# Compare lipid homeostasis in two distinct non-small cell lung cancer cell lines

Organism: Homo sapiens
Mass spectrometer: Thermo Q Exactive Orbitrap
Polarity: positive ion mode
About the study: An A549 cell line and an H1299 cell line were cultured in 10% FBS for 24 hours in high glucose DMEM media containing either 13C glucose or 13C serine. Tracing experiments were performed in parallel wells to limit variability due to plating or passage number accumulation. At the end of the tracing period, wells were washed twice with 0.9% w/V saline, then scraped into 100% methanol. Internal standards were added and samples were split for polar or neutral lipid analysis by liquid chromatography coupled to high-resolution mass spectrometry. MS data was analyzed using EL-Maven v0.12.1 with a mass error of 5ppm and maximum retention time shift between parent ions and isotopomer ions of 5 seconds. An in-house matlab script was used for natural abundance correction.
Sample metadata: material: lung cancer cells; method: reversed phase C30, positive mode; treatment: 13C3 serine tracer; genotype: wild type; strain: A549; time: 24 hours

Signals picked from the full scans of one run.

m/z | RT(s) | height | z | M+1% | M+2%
851.6206 | 1114 | 1.4e5 | - | - | -
254.2839 | 1115 | 4.0e5 | - | - | -
790.5317 | 1115 | 3.9e5 | 1 | 61 | -
711.5877 | 1115 | 3.2e5 | 1 | 58 | -
734.6951 | 1115 | 2.6e5 | - | - | -
542.5417 | 1115 | 2.5e5 | - | - | -
812.5170 | 1115 | 1.7e5 | - | - | -
619.6137 | 1116 | 2.2e5 | - | - | -
540.5353 | 1116 | 1.5e5 | - | - | -
707.7015 | 1116 | 1.4e5 | - | - | -
684.6382 | 1117 | 4.2e5 | - | - | -
748.5866 | 1117 | 4.0e5 | 1 | 52 | -
812.7059 | 1117 | 2.5e5 | - | - | -
813.6179 | 1117 | 1.6e5 | - | - | -
315.2525 | 1117 | 1.5e5 | - | - | -
549.5360 | 1117 | 1.5e5 | - | - | -
792.7388 | 1118 | 2.0e5 | - | - | -
904.6928 | 1118 | 1.8e5 | - | - | -
724.7283 | 1119 | 2.4e5 | 1 | 57 | -
656.6178 | 1120 | 4.2e5 | - | - | -
607.5659 | 1120 | 3.4e5 | 1 | 50 | -
533.4563 | 1120 | 1.9e5 | - | - | -
606.5088 | 1120 | 2.6e5 | 1 | 58 | -
868.6188 | 1120 | 2.5e5 | 1 | 51 | -
558.4203 | 1120 | 1.5e5 | - | - | -
735.6325 | 1121 | 1.8e5 | - | - | -
532.4394 | 1124 | 2.0e5 | - | - | -
279.1587 | 1124 | 1.5e5 | - | - | -
515.4128 | 1125 | 2.3e5 | - | - | -
421.3465 | 1125 | 2.2e5 | - | - | -
1427.2595 | 1125 | 2.1e5 | - | - | -
706.5740 | 1125 | 2.1e5 | - | - | -
1034.8938 | 1125 | 1.6e5 | - | - | -
814.7762 | 1125 | 1.6e5 | - | - | -
606.4677 | 1125 | 1.5e5 | - | - | -
678.5431 | 1126 | 2.2e5 | - | - | -
1178.9065 | 1126 | 1.7e5 | - | - | -
1071.9827 | 1126 | 1.6e5 | - | - | -
399.3465 | 1126 | 1.4e5 | - | - | -
1363.2372 | 1126 | 2.1e5 | - | - | -
478.3879 | 1126 | 1.7e5 | - | - | -
540.5347 | 1127 | 1.5e5 | - | - | -
787.2533 | 1128 | 3.0e5 | - | - | -
1428.2641 | 1128 | 2.1e5 | - | - | -
786.2535 | 1129 | 2.6e5 | - | - | -
578.5507 | 1129 | 1.9e5 | - | - | -
644.6083 | 1129 | 1.5e5 | - | - | -
1362.2336 | 1130 | 3.0e5 | - | - | -
881.6595 | 1130 | 2.0e5 | - | - | -
645.6283 | 1131 | 3.7e5 | - | - | -
800.6162 | 1131 | 2.3e5 | - | - | -
800.7228 | 1131 | 1.8e5 | - | - | -
812.6169 | 1132 | 4.1e5 | - | - | -
1294.3630 | 1132 | 3.3e5 | 1 | 115 | -
840.6238 | 1132 | 2.9e5 | - | - | -
961.8903 | 1132 | 2.5e5 | 1 | 71 | -
1070.9421 | 1132 | 2.1e5 | - | - | -
1323.3943 | 1132 | 1.6e5 | 1 | 121 | -
1071.9478 | 1133 | 2.4e5 | - | - | -
492.3315 | 1133 | 1.7e5 | - | - | -
741.5776 | 1133 | 1.4e5 | - | - | -
480.3082 | 1133 | 4.0e5 | - | - | -
1025.8854 | 1133 | 3.2e5 | - | - | -
609.5924 | 1133 | 1.8e5 | - | - | -
715.5983 | 1133 | 1.5e5 | - | - | -
392.2872 | 1133 | 1.4e5 | - | - | -
680.5783 | 1133 | 1.4e5 | - | - | -
770.5687 | 1134 | 3.8e5 | 1 | 65 | 52
608.5248 | 1134 | 3.7e5 | 1 | 42 | -
791.7338 | 1134 | 2.9e5 | 1 | 59 | -
790.5581 | 1134 | 2.8e5 | 1 | 73 | -
484.2694 | 1134 | 2.4e5 | - | - | -
859.6836 | 1134 | 2.3e5 | - | - | -
796.5806 | 1134 | 2.1e5 | - | - | -
758.5694 | 1134 | 2.1e5 | - | - | -
813.6196 | 1134 | 1.9e5 | - | - | -
477.4643 | 1134 | 1.7e5 | - | - | -
408.3102 | 1134 | 1.6e5 | - | - | -
461.1931 | 1134 | 1.5e5 | - | - | -
551.2404 | 1134 | 1.4e5 | - | - | -
793.5693 | 1135 | 4.3e5 | 1 | 69 | -
450.2841 | 1135 | 2.8e5 | - | - | -
575.3197 | 1135 | 2.3e5 | - | - | -
605.5488 | 1135 | 1.8e5 | - | - | -
427.2086 | 1135 | 1.7e5 | - | - | -
811.7033 | 1136 | 4.5e5 | - | - | -
816.5070 | 1136 | 4.2e5 | 1 | 69 | 83
420.3470 | 1136 | 2.1e5 | - | - | -
586.5393 | 1136 | 2.1e5 | - | - | -
383.3516 | 1137 | 2.7e5 | - | - | -
739.5997 | 1137 | 1.9e5 | - | - | -
1360.2207 | 1137 | 1.5e5 | - | - | -
625.5863 | 1138 | 4.5e5 | - | - | -
710.6554 | 1138 | 1.8e5 | - | - | -
690.6406 | 1138 | 1.5e5 | - | - | -
456.2375 | 1138 | 1.5e5 | - | - | -
589.5655 | 1139 | 2.4e5 | - | - | -
799.7391 | 1139 | 2.1e5 | - | - | -
718.6451 | 1139 | 1.7e5 | - | - | -
723.6741 | 1139 | 1.5e5 | - | - | -
